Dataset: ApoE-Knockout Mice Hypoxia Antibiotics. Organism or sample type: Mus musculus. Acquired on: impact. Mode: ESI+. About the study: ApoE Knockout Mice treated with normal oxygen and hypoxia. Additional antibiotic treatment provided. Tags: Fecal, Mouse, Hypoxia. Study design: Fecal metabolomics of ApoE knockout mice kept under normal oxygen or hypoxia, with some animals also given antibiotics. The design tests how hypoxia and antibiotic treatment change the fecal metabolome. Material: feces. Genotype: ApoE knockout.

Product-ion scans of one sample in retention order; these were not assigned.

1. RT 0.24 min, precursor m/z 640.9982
133.0918:253 148.0032:278 169.9868:999 204.0849:240 253.0231:240 289.9303:327 294.9982:438 311.9131:302 316.9868:358 360.9985:339 458.9293:395 536.1822:271 600.8510:278 639.1540:308

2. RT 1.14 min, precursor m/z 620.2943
287.9471:80 289.9420:76 331.9526:162 351.9599:104 373.9664:78 393.9690:259 413.9766:144 415.9719:154 455.9870:232 475.9933:194 477.9885:431 540.0057:999 541.0089:117 558.0156:369

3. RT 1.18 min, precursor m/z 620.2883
289.9428:90 331.9527:145 333.9466:112 351.9594:91 393.9687:261 413.9757:173 415.9713:191 455.9862:263 457.9839:75 475.9921:274 477.9892:366 540.0050:999 541.0076:103 558.0162:377

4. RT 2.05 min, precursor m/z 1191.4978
337.2511:111 462.2666:999 463.2693:282 464.2668:59 478.2612:69 480.2765:619 481.2805:187 498.2871:524 499.2902:168 516.2969:121 1013.5764:112 1014.5786:70 1031.5878:124 1111.5443:70

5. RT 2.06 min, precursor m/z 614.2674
126.0215:92 208.0631:87 209.1319:50 213.1623:40 227.1420:92 319.2412:121 337.2510:405 338.2543:94 462.2659:999 463.2684:304 464.2661:77 480.2755:132 481.2776:43 498.2848:43

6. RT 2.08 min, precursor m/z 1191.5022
337.2516:88 462.2670:999 463.2698:248 464.2668:70 480.2767:543 481.2793:204 498.2863:535 499.2899:163 516.2966:128 1013.5790:112 1014.5811:77 1031.5870:110 1032.5909:52 1111.5439:58

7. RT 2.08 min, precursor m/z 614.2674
126.0205:83 199.1467:44 208.0639:76 209.1323:56 227.1424:57 319.2406:113 337.2510:362 338.2542:89 462.2656:999 463.2686:285 464.2686:72 480.2762:137 481.2794:50 498.2857:46

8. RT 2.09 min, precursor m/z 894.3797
227.1419:30 319.2431:67 337.2517:237 338.2531:50 462.2663:999 463.2687:284 464.2644:90 480.2764:351 481.2788:124 482.2776:34 498.2855:253 499.2910:104 500.2849:30 516.2955:40

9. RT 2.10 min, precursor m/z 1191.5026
337.2520:136 462.2665:999 463.2693:308 464.2662:79 480.2760:670 481.2802:212 498.2867:676 499.2907:167 516.2965:146 1013.5772:100 1014.5765:60 1031.5846:117 1032.5905:71 1111.5402:88

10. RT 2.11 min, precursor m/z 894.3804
126.0210:33 208.0625:35 319.2381:70 337.2518:223 338.2547:55 462.2654:999 463.2684:316 464.2638:91 465.2664:41 480.2760:382 481.2788:181 498.2850:224 499.2899:94 516.2971:59

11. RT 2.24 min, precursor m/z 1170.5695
343.1641:103 344.1716:41 462.2633:17 464.2843:24 466.2305:17 467.2408:38 468.2501:38 469.2547:39 482.2859:17 591.3166:999 592.3203:345 593.3312:618 594.3339:206 595.3433:64

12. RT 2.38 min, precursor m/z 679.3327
180.1020:165 192.1011:999 194.1177:93 204.1015:141 220.0959:126 264.0854:263 266.1016:209 301.1538:276 303.1707:115 317.1863:105 343.1643:213 389.1686:140 492.2483:103 554.2488:101

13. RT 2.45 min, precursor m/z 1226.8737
337.2525:43 355.2631:713 356.2661:157 357.2691:19 373.2738:999 374.2765:222 375.2794:33 387.2521:16 391.2837:155 392.2867:44 405.2625:18 409.2940:34 817.5806:51 818.5831:32

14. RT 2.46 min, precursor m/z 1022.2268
159.1157:36 319.2408:21 337.2515:78 338.2538:26 343.2615:22 355.2626:874 356.2656:214 357.2678:28 373.2727:999 374.2755:261 375.2795:40 391.2834:120 392.2869:31 817.5787:26

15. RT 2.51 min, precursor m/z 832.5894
335.2365:62 353.2466:386 354.2486:106 355.2582:70 371.2573:999 372.2610:279 373.2695:77 389.2676:898 390.2709:228 407.2785:873 408.2819:307 424.3029:65 429.2597:577 430.2632:99

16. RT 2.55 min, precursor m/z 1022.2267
159.1156:32 337.2516:80 338.2556:26 355.2627:700 356.2657:158 357.2690:24 373.2731:999 374.2761:254 375.2795:37 391.2836:651 392.2863:153 393.2892:22 817.5778:36 818.5823:27

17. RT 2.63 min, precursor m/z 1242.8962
355.2631:72 356.2658:21 373.2744:999 374.2772:217 375.2790:25 391.2838:80 426.3211:261 427.3237:56 431.2761:32 799.5707:37 800.5729:20 817.5811:187 818.5842:95 819.5860:21

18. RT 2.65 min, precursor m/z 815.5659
245.1531:37 247.1684:36 335.2361:82 337.2518:49 353.2474:221 354.2501:49 355.2635:999 356.2659:197 371.2576:181 372.2604:53 373.2738:937 374.2764:174 389.2687:638 390.2712:147

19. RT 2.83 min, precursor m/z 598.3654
124.0737:97 126.0212:31 166.0877:33 180.1013:999 181.1046:204 182.1072:48 273.1782:34 303.1708:141 304.1718:73 313.1275:34 337.2542:33 345.1745:55 462.2661:44 470.2613:52

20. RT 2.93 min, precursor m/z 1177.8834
161.1332:96 204.0853:131 229.1389:114 303.1871:127 339.2229:97 339.2674:186 355.2593:107 357.2250:107 357.2789:999 358.2814:320 373.2704:161 375.2838:180 376.2917:131 482.2213:99

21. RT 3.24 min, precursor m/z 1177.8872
195.1378:12 339.2683:59 340.2708:15 357.2401:26 357.2798:999 358.2823:292 359.2845:26 375.2893:159 376.2920:37 393.2990:17 767.5807:18 785.5908:102 786.5943:48 787.5964:11

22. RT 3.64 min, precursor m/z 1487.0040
104.1062:98 184.0728:145 478.3258:45 496.3393:999 497.3420:295 498.3436:51 511.3645:13 518.3203:19 599.4352:31 600.4369:13 991.6705:394 992.6749:242 993.6764:64 994.6770:24

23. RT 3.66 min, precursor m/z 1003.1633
104.1060:506 184.0738:601 459.2513:305 460.2538:124 461.2569:70 478.3265:91 496.3383:902 497.3403:317 498.3513:104 518.3210:999 519.3229:340 520.3296:67 991.6616:87 992.6752:67

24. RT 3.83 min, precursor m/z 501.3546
104.1054:185 110.0730:77 121.1030:112 133.0802:88 184.0749:192 195.0014:69 210.1520:75 443.2523:394 444.2576:143 445.2663:234 459.2531:157 498.3573:82 499.3435:74 501.3545:999

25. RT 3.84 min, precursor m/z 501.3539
87.0990:63 104.1060:156 149.0970:99 184.0709:165 185.0735:135 186.0799:99 213.1650:66 443.2021:72 443.2525:310 444.2461:79 483.3598:66 499.2948:64 499.3372:89 501.3523:999

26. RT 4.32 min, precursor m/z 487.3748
119.0868:65 124.0454:76 133.0895:67 138.0582:72 147.1120:65 160.1162:72 165.0931:67 179.0685:72 183.1068:63 188.1149:69 302.9791:63 343.3117:85 485.3565:99 487.3733:999

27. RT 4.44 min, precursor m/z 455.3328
115.0365:136 139.0311:52 149.1018:51 150.0492:43 173.1317:68 176.9863:49 184.0744:43 187.0078:48 195.0692:48 228.9553:43 244.1010:41 315.1796:52 409.3074:41 455.3337:999

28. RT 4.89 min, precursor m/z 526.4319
89.0595:56 104.1045:241 109.0977:86 125.0013:73 133.0850:221 174.0831:49 184.0727:999 185.0752:68 293.0853:46 327.2002:113 355.3273:54 465.2893:49 466.2243:49 506.3667:61

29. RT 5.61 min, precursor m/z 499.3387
83.0855:20 98.9849:17 130.0448:19 163.0043:20 177.0888:20 184.0728:127 199.0204:21 279.1915:19 465.2493:19 480.3282:20 481.3246:35 482.3284:25 496.2820:30 499.3380:999

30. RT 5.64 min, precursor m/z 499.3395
86.1001:105 125.0011:82 135.0842:82 151.0804:89 154.0887:80 167.0281:82 173.1335:80 184.0726:239 185.0766:84 188.1424:94 221.1613:82 343.2697:82 399.2297:129 499.3376:999
